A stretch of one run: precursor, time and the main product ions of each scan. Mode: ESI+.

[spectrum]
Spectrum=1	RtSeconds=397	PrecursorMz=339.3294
Mass,abundance
121.1055,727
145.0154,571
203.0865,441
212.9733,221
215.0256,571
221.0431,403
221.9553,584
222.2607,753
230.1164,558
239.2953,441
241.8106,364
247.1310,467
251.1860,519
257.0991,467
267.0302,545
273.0929,506
279.1173,338
282.1107,389
336.2548,325
336.8389,610
337.1107,1000
337.2257,714

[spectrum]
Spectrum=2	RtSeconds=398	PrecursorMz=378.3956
Mass,abundance
136.0640,88
140.0360,1000
141.0377,92
142.0355,101
152.0700,99
177.1299,112
215.1861,81
224.1307,99
227.0537,110
232.1070,83
245.0706,107
259.1260,88
296.2991,83
316.2442,107
319.2237,107
329.2094,96
339.2133,351
340.2107,160
345.1840,116
357.1725,107
375.2403,105
376.2509,81

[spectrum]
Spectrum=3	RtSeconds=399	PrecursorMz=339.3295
Mass,abundance
142.9786,361
181.0390,407
181.1274,500
181.2077,302
197.1498,488
201.1232,244
208.0967,454
209.0854,488
235.1699,570
240.1950,465
255.0834,477
258.1723,651
277.8953,488
281.1357,454
283.1545,221
295.1459,337
296.8886,419
304.2089,151
321.2963,279
334.9061,186
337.1064,488
337.2352,1000

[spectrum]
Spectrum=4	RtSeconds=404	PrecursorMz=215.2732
Mass,abundance
95.0852,962
107.0922,846
109.0989,981
116.1150,769
124.9861,442
129.1130,192
171.0912,827
174.9756,981
179.1832,1000
180.0286,942
182.0501,654
199.0097,385
210.2411,269
211.8368,538
213.1508,615

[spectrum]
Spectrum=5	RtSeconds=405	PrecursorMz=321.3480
Mass,abundance
97.9944,393
98.9781,494
188.1057,443
197.0439,431
255.2362,431
261.1675,380
262.1880,278
283.1515,468
301.2110,354
305.1297,569
305.2514,519
310.1416,63
319.1459,190
319.1779,405
319.2227,1000

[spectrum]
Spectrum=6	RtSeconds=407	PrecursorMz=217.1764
Mass,abundance
129.0654,312
155.9919,833
174.9966,937
177.9679,750
215.0491,1000

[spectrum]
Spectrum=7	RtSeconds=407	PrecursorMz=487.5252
Mass,abundance
193.0531,681
201.1559,768
239.1231,695
314.2835,667
317.1298,710
326.6620,594
333.1679,594
334.9173,594
354.4253,840
365.7494,565
374.9593,652
384.3032,754
391.1641,594
394.2439,1000
396.2180,608
440.2517,695
461.2689,623
463.2498,811
468.4338,826
478.2484,754
480.7626,855
485.3242,580

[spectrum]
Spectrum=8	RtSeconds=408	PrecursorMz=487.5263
Mass,abundance
131.0832,705
163.0033,803
171.1070,737
175.0100,803
186.1244,803
187.1520,721
231.1868,754
245.0712,836
259.1202,771
279.2012,984
296.3204,656
334.1898,721
355.0330,656
369.1334,803
380.2264,1000
384.8306,639
418.9958,771
425.3496,771
438.2006,705
453.3461,656
466.7779,754
485.2977,869

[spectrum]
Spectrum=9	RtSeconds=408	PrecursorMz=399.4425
Mass,abundance
107.0881,692
135.1283,554
149.0598,831
209.2125,539
217.1879,477
249.1283,569
250.1596,877
253.2091,770
283.2523,631
290.1053,923
309.2736,631
324.3326,492
339.9402,739
358.1858,1000
366.2030,708
381.2515,523
381.3098,462
381.3680,846
385.2172,770
387.7051,770
389.2622,723
391.2120,631

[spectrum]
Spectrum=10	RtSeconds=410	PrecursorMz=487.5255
Mass,abundance
80.9425,667
107.0470,717
133.0912,900
198.0175,783
202.1213,733
227.0544,783
245.1243,650
248.9840,800
255.2208,850
256.2328,917
265.2034,733
283.2592,650
330.1426,633
333.6700,650
337.1577,633
359.0188,667
402.1068,650
428.3470,717
437.4763,817
443.3437,650
447.2867,667
485.3629,1000

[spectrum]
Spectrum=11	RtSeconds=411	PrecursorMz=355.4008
Mass,abundance
106.9483,596
143.0934,789
164.9606,1000
200.8447,842
220.1809,754
239.7890,825
245.2336,754
251.7613,807
273.1170,701
285.1313,877
294.7780,666
307.1813,596
309.2075,789
310.7315,737
313.2869,649
314.2880,614
317.1804,877
324.1968,772
331.3046,825
338.1563,719
340.3498,684
341.8181,631

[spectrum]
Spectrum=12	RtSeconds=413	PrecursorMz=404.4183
Mass,abundance
109.0993,153
131.0106,180
140.0370,1000
140.0581,108
142.0317,170
149.0966,142
177.1175,208
203.0421,121
235.1649,118
238.8872,156
239.1456,132
240.1345,118
257.1833,188
287.1951,156
301.0982,208
322.3152,118
347.1516,115
359.2045,201
385.2024,125
402.3151,121
402.3558,146
402.7423,121

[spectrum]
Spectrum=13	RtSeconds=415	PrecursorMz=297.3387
Mass,abundance
123.1094,257
125.1290,554
133.1007,581
135.1171,487
141.1247,446
146.8383,257
155.1364,622
161.1090,730
177.1255,446
211.1605,203
219.2079,744
223.1885,608
226.9620,690
237.8152,324
241.1687,1000
248.1438,622
259.1594,406
277.1575,324
279.2253,541
281.2306,487
295.1201,554
295.2090,568

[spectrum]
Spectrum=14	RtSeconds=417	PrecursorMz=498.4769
Mass,abundance
133.0925,150
209.8614,135
215.9559,118
244.1727,133
255.2310,1000
256.2340,276
263.1472,130
296.1640,138
340.1911,143
352.1942,120
393.1998,160
401.2485,321
417.2061,123
425.1871,145
465.2723,143
466.2983,148
473.2855,120
479.3527,125
481.3835,115
495.2645,145
495.7824,276
496.3166,123

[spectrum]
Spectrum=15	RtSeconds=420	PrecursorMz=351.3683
Mass,abundance
143.9136,1000
241.1934,773
253.0673,864
257.9467,614
269.2212,568
273.2489,864
292.0922,909
313.2873,955
331.1891,818
335.2137,728
349.1493,750
349.1791,523
349.2274,682
349.2869,477
351.3690,273

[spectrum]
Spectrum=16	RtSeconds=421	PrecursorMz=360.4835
Mass,abundance
91.0544,776
119.0868,707
123.1115,724
135.1194,569
147.1157,138
165.9360,690
171.0242,535
236.0905,465
252.9914,845
262.1085,1000
268.2988,793
269.2930,397
295.9753,621
299.1608,690
328.8718,741
342.2970,569
343.2475,673
343.3102,793
345.2412,310
347.8083,759
358.2305,948
358.3676,604

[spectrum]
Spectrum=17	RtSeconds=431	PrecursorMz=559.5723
Mass,abundance
146.0918,858
175.1185,657
178.1201,629
183.0779,872
187.0763,686
210.8021,629
242.1618,657
257.1261,614
279.0890,629
331.6747,614
353.3152,700
358.2547,829
375.2000,657
383.2914,629
474.3377,657
510.7485,643
538.6376,714
542.0745,614
556.3513,614
557.1003,757
557.4230,1000
558.0025,829

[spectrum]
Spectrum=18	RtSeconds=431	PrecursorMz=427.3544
Mass,abundance
111.0808,362
131.0016,521
142.9365,426
143.0817,521
168.1091,468
170.0705,426
187.1090,596
271.1675,426
282.8146,372
287.1604,532
295.1988,415
311.2971,372
313.1959,394
329.2907,394
335.1483,383
347.2409,468
347.3188,372
359.0461,458
359.2233,383
382.6644,500
425.2838,1000
425.3560,415

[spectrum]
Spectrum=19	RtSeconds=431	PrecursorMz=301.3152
Mass,abundance
109.0973,600
207.1030,800
241.2151,780
245.2278,1000
257.0431,700
259.1627,460
268.1677,820
283.3302,420

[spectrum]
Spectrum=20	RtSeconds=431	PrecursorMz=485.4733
Mass,abundance
95.0856,787
119.0760,705
134.9991,770
157.0607,770
205.1146,819
213.1517,721
229.0684,689
281.2807,689
298.1396,787
305.1172,672
311.2971,869
332.9406,869
347.2520,672
354.2097,1000
380.2741,852
413.9088,787
427.2058,672
445.3204,787
447.2794,655
461.2283,951
469.3322,623
482.3200,705

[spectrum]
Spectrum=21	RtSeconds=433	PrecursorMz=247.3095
Mass,abundance
104.0787,176
119.0890,216
181.1578,163
189.1587,127
202.1076,135
203.1329,216
209.1843,159
227.7841,53
228.1687,151
229.1677,98
229.2172,1000
230.2167,155
230.2535,171

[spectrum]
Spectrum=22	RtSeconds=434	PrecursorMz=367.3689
Mass,abundance
115.0820,455
121.1039,455
123.0474,688
153.1228,546
154.9652,727
156.9857,532
170.9928,702
172.0927,494
176.9903,702
181.1603,494
195.0135,585
234.1163,455
239.0229,494
259.2201,455
285.1335,818
291.9662,571
293.0928,481
329.8467,507
346.8587,481
365.1347,961
365.2711,1000
365.3208,441

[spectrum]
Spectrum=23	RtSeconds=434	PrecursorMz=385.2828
Mass,abundance
133.1052,140
201.0395,173
241.8736,49
249.0628,140
251.7457,70
274.0355,112
282.1154,115
283.3065,64
284.8728,82
291.1473,179
294.2522,76
306.2823,109
317.2021,91
324.1934,122
326.1958,170
344.0662,134
361.3948,143
364.2224,122
365.2409,213
366.3294,161
383.2769,1000
385.2837,146

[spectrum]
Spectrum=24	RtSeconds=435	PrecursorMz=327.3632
Mass,abundance
144.0138,95
181.7931,653
184.8862,337
233.0277,411
246.9196,569
271.1641,453
276.1545,632
281.1438,295
285.1686,147
285.2762,400
286.2719,347
293.1952,200
303.2845,284
325.1438,505
325.1912,1000
325.3197,326

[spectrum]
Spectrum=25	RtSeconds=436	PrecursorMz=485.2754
Mass,abundance
153.0293,649
201.1665,716
235.0795,622
245.1092,757
254.9988,581
260.3106,567
293.2087,567
297.2330,540
302.1626,540
333.0239,554
346.1735,676
371.1979,702
385.2102,662
389.3181,554
403.2336,608
403.2975,784
407.3198,1000
425.3055,581
447.0701,595
449.3352,595
465.7992,595
483.2504,608

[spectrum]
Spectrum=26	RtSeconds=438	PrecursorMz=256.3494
Mass,abundance
109.0992,803
123.1180,786
143.1053,732
147.0431,750
195.0578,554
201.1832,947
240.1496,589
240.1866,1000
240.9551,607
254.1571,768

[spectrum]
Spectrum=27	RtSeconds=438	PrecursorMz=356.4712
Mass,abundance
109.1034,85
111.1183,79
156.1365,83
184.1643,68
203.1185,79
234.2379,67
237.1064,68
237.2535,73
263.2397,80
292.9631,64
296.2849,65
296.3139,85
300.7492,74
303.0692,85
303.3015,85
304.2968,83
307.1639,97
307.7640,65
314.2809,65
321.3161,71
338.3395,1000
339.3414,318

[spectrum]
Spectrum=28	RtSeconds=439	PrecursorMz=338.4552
Mass,abundance
121.0963,737
124.9398,667
139.1459,632
142.1335,948
166.9474,701
173.0835,667
189.1121,930
207.2059,684
213.2010,719
236.8800,1000
254.2441,684
268.2637,701
289.8112,719
296.2903,667
297.0958,701
303.3043,754
319.2289,632
321.3125,930
321.6689,649
322.8692,667
333.3618,737
336.1835,719

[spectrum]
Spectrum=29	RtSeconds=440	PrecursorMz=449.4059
Mass,abundance
90.9500,131
96.0836,224
98.9743,149
169.1607,153
177.1151,153
187.1497,138
191.1040,131
236.0721,187
249.1854,131
300.7185,175
325.3124,157
337.9700,142
354.2394,231
369.2959,1000
370.3003,418
401.2820,198
433.3207,168
435.3404,134
446.2933,160
447.2486,179
447.2933,142
447.3385,146

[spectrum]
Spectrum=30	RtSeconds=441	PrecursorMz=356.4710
Mass,abundance
113.0777,59
164.1540,74
179.1731,66
209.1956,63
227.0397,59
229.9695,71
230.2865,72
249.1790,75
250.2608,59
279.2649,59
296.2867,60
303.3031,59
313.2863,93
314.3270,85
319.6839,68
321.3164,135
322.3027,82
330.1358,87
338.3394,1000
339.3448,276
340.3429,113
354.2751,96

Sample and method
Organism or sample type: Homo sapiens
Mass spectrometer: maXis
Method: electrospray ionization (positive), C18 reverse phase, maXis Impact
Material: skin swab
Clinical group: healthy
Extract: ethanol-water (1:1)
Project: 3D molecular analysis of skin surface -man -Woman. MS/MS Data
